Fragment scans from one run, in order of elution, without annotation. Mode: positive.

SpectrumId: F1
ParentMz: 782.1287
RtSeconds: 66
mz_values: [144.0820, 622.0287, 161.1083, 145.0851]
intensity_values: [100, 22, 18, 12]

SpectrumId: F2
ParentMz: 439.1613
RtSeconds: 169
mz_values: [133.0661, 181.0498, 205.0501, 163.0408, 151.0407, 120.0825, 134.0689, 139.0410, 136.0770, 247.0644, 271.0986, 265.0691, 217.0479, 325.1053, 229.0511, 283.0936, 301.1066, 201.0565]
intensity_values: [100, 30, 21, 21, 19, 13, 12, 12, 9, 9, 9, 8, 8, 7, 7, 6, 5, 5]

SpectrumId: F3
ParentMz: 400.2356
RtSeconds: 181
mz_values: [268.1921, 269.1952, 120.0814, 191.1075, 400.2304, 110.0712, 159.0833, 86.0945, 192.1124, 116.1091, 166.0845, 133.0669, 176.1093, 84.0813, 143.1203, 182.0799, 129.1027, 267.1477]
intensity_values: [100, 16, 13, 9, 8, 6, 6, 5, 5, 5, 4, 4, 4, 4, 4, 4, 4, 4]

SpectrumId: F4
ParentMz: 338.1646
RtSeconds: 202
mz_values: [137.0624, 123.0445, 100.0784, 241.1102, 164.0721, 181.0958, 144.0819, 338.1600]
intensity_values: [100, 55, 51, 50, 46, 46, 42, 42]

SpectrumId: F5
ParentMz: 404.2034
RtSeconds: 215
mz_values: [404.2017, 206.1156, 166.0856, 305.1561, 261.1315, 401.6961, 144.0798, 393.2136, 279.1330, 391.1947, 89.0614, 120.0821, 375.2041, 287.1455, 84.0829, 347.1733, 151.0400, 100.0747]
intensity_values: [100, 7, 6, 6, 5, 5, 5, 5, 4, 4, 4, 4, 4, 3, 3, 3, 3, 3]

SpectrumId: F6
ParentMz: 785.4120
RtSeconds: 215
mz_values: [785.4130, 84.0808, 133.0878, 783.3301, 181.0479, 515.2310, 442.1766]
intensity_values: [100, 2, 2, 2, 1, 1, 1]

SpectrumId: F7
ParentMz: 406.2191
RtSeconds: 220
mz_values: [406.2186, 161.0612, 206.1190, 248.0932, 166.0882, 279.1322, 168.0971, 282.1382, 137.0617, 202.0863, 175.0765, 86.0976, 143.0526, 152.0455, 192.1008, 163.0790, 403.7180, 120.0812]
intensity_values: [100, 27, 26, 23, 16, 15, 14, 14, 13, 12, 12, 11, 11, 10, 10, 10, 9, 9]

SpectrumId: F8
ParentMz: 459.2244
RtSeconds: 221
mz_values: [180.1031, 303.1723, 290.1030, 181.1079, 124.0778, 157.0631, 244.0981, 304.1759, 86.0978, 139.0531, 120.0825]
intensity_values: [100, 17, 14, 13, 11, 11, 6, 4, 3, 3, 3]

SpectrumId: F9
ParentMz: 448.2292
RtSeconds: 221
mz_values: [448.2283, 180.1034, 445.2211, 445.7192, 437.2397, 349.1835, 89.0605, 393.2075, 133.0881, 391.1989, 347.1681, 435.2166, 419.2297, 166.0889, 331.1733, 120.0813, 288.2129, 375.2019]
intensity_values: [100, 5, 5, 5, 5, 4, 4, 4, 4, 4, 3, 3, 3, 3, 2, 2, 2, 2]

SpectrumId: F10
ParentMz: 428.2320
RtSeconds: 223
mz_values: [428.2302, 305.1774, 426.2119, 133.0870, 89.0601, 287.1650, 98.0060, 167.0690, 120.0813, 205.0865, 177.1127, 425.2249, 233.0721, 166.0905, 131.0839, 191.0721, 180.1028, 249.1169]
intensity_values: [100, 9, 9, 8, 8, 7, 7, 6, 5, 4, 4, 3, 3, 3, 3, 3, 3, 3]

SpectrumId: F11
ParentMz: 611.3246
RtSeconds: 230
mz_values: [611.3246, 608.3164, 608.8208, 133.0879, 609.3204, 393.2111, 89.0625, 481.2648, 437.2398, 349.1847, 261.1313, 305.1584, 180.1021, 177.1131, 217.1055, 87.0468, 111.0462, 525.2907]
intensity_values: [100, 12, 7, 4, 4, 4, 3, 3, 3, 3, 2, 2, 1, 1, 1, 1, 1, 1]

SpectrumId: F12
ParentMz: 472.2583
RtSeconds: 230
mz_values: [345.1769, 182.0940, 472.2590, 344.1742, 286.1634, 180.1048, 469.2483, 251.0611, 346.1869, 285.1609, 470.2444, 343.1677, 124.0770, 211.1228, 156.0749, 170.0593, 429.0872, 272.1454]
intensity_values: [100, 60, 55, 36, 19, 18, 17, 10, 9, 9, 8, 8, 7, 7, 7, 6, 6, 6]

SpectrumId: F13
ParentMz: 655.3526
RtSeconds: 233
mz_values: [655.3514, 652.3415, 652.8446, 133.0872, 653.3463, 89.0612, 393.2150, 349.1852, 305.1583, 653.8444, 437.2406, 177.1132, 481.2655, 180.1033, 261.1302, 525.2870, 155.0726, 375.2005]
intensity_values: [100, 10, 7, 4, 4, 3, 2, 2, 2, 2, 2, 2, 1, 1, 1, 1, 1, 1]

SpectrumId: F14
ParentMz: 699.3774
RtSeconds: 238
mz_values: [699.3762, 696.3679, 696.8698, 133.0870, 697.3696, 89.0607, 437.2365, 481.2633, 305.1583, 393.2104, 525.2884, 349.1861, 177.1133, 217.1065, 261.1336, 569.3173, 482.2655, 697.8687]
intensity_values: [100, 9, 6, 6, 3, 3, 3, 3, 3, 2, 2, 2, 2, 1, 1, 1, 1, 1]

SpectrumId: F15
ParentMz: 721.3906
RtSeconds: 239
mz_values: [721.3901, 718.3807, 718.8815, 133.0870, 472.2066, 719.3840, 177.1134, 89.0616, 437.2384, 305.1598, 525.2896, 393.2079, 349.1852, 473.2176, 481.2652, 261.1320, 719.8828, 474.2195]
intensity_values: [100, 9, 7, 6, 5, 4, 3, 3, 2, 2, 2, 2, 2, 2, 2, 2, 1, 1]

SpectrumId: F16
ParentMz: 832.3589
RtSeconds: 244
mz_values: [180.1034, 303.1721, 530.1955, 304.1758, 403.0967, 181.1066, 528.1808, 305.1853, 531.2003]
intensity_values: [100, 58, 13, 12, 10, 10, 10, 5, 4]

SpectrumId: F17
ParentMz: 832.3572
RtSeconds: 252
mz_values: [180.1034, 303.1715, 530.1953, 304.1743, 181.1064, 403.0972, 528.1788, 531.1978, 124.0768, 305.1848]
intensity_values: [100, 69, 16, 14, 12, 8, 7, 5, 4, 4]

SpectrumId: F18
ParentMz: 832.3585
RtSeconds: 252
mz_values: [180.1031, 303.1718, 530.1959, 304.1752, 181.1064, 403.0974, 528.1801, 305.1862, 531.1974, 124.0767]
intensity_values: [100, 50, 15, 11, 10, 8, 7, 6, 5, 3]

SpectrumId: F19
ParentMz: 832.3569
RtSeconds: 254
mz_values: [180.1034, 303.1716, 530.1952, 181.1072, 305.1870, 304.1750, 403.0980, 528.1815, 531.1992]
intensity_values: [100, 32, 14, 9, 6, 6, 6, 5, 5]

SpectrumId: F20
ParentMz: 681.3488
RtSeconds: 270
mz_values: [192.1028, 266.1027, 301.1566, 389.1718, 317.1873, 264.0883, 343.1663, 204.1035, 194.1190, 220.0985, 494.2647, 193.1064, 303.1716, 327.1695, 556.2675, 554.2537, 248.0960, 344.1699]
intensity_values: [100, 49, 42, 28, 27, 25, 21, 17, 16, 15, 14, 14, 13, 13, 12, 11, 11, 11]

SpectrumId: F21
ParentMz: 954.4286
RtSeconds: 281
mz_values: [784.3398, 785.3425, 766.3328, 954.4249, 491.2659, 767.3325, 509.2768, 786.3465, 608.3064, 448.2592, 492.2713, 510.2833, 465.2878, 768.3400, 936.4055, 609.3166]
intensity_values: [100, 44, 31, 28, 18, 15, 14, 12, 10, 6, 6, 4, 4, 4, 3, 3]

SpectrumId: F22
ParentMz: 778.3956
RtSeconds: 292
mz_values: [590.2984, 591.3010, 608.3071, 609.3108, 778.3970, 448.2593, 592.3031, 606.2733, 491.2684, 503.2272]
intensity_values: [100, 36, 32, 11, 8, 7, 6, 5, 4, 4]

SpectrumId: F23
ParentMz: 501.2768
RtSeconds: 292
mz_values: [331.1898, 448.2596, 331.6926, 171.0957, 140.0540, 127.0518, 214.1205, 288.1612, 449.2610, 483.3206, 332.1917, 197.0927, 100.0776, 361.1968, 172.0992, 419.2530, 99.0215, 157.1024]
intensity_values: [100, 41, 40, 40, 34, 27, 20, 13, 12, 9, 9, 8, 8, 7, 6, 6, 4, 4]

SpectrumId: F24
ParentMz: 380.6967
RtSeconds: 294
mz_values: [140.0539, 171.0963, 91.0536, 100.0761, 127.0507, 131.0874, 98.0072, 117.0719, 197.0934, 214.1204, 143.0888, 123.0443, 93.0695, 141.0553, 361.1969, 121.0637, 142.0528, 163.0853]
intensity_values: [100, 24, 18, 15, 13, 11, 10, 10, 8, 8, 8, 7, 6, 6, 5, 5, 5, 5]

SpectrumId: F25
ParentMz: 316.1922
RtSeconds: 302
mz_values: [316.1924, 123.0464, 98.0611, 163.0763, 161.0650, 188.0465, 149.0626, 201.0893, 177.0933, 131.0517, 147.0800, 183.0869, 110.0980, 189.0915, 194.1572, 199.1130, 91.0583, 157.0679]
intensity_values: [100, 52, 17, 10, 8, 8, 7, 6, 5, 5, 5, 5, 5, 5, 5, 5, 4, 4]

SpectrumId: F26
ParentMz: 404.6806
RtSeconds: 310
mz_values: [98.0071, 171.0972, 155.0292, 140.0540, 183.0773, 195.0613, 228.1008, 91.0533, 252.1754, 138.0393, 131.0860, 117.0709, 211.0754, 268.1187, 213.0712, 187.0930, 250.1073, 351.1532]
intensity_values: [100, 19, 18, 18, 17, 15, 15, 14, 14, 13, 12, 12, 10, 10, 8, 8, 7, 6]

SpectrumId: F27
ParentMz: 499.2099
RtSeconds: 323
mz_values: [142.9395, 161.1349, 135.1166, 419.2538, 145.1033, 133.1039, 144.9394, 147.1172, 435.2432, 201.1275, 463.2818, 95.0855, 384.3376, 159.1204, 383.3329, 173.1336, 481.2989, 401.3413]
intensity_values: [100, 11, 8, 7, 7, 7, 6, 6, 6, 5, 5, 5, 5, 5, 5, 5, 5, 5]

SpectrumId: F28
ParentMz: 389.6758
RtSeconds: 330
mz_values: [140.0541, 98.0075, 197.0755, 252.1179, 171.0962, 355.2643, 252.1761, 198.0852, 337.2537, 145.1012, 341.1649, 141.0569, 127.0520, 99.0087, 131.0872, 253.1221, 147.1197, 213.1661]
intensity_values: [100, 92, 74, 31, 29, 20, 15, 13, 10, 9, 9, 8, 8, 8, 7, 6, 6, 6]

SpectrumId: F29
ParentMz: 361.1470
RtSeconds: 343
mz_values: [140.0541, 98.0070, 171.0970, 131.0880, 141.0565, 197.0755, 117.0697, 91.0562, 252.1774, 120.0819, 99.0093]
intensity_values: [100, 48, 20, 10, 10, 10, 9, 9, 7, 4, 4]

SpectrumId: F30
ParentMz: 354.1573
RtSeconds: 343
mz_values: [140.0542, 98.0069, 197.0764, 171.0962, 252.1753, 141.0569, 117.0706, 131.0857, 120.0855, 100.0041, 253.1795, 172.1013, 336.3041, 91.0556, 143.0886]
intensity_values: [100, 47, 17, 16, 10, 8, 7, 6, 6, 4, 4, 3, 3, 3, 3]

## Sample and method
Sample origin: Homo sapiens
Mass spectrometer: maXis
Study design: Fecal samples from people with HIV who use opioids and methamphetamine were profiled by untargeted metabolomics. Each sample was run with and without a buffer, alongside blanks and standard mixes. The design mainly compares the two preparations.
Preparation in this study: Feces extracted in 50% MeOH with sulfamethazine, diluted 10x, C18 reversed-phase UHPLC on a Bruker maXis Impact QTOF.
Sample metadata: extract: 50% methanol; clinical group: HIV infection with opioid and methamphetamine addiction; method: C18 RP-UHPLC, Bruker maXis Impact; treatment: no buffer; material: feces
Study: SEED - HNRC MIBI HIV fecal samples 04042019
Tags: CMI, SEED, HIV, fecal, Human
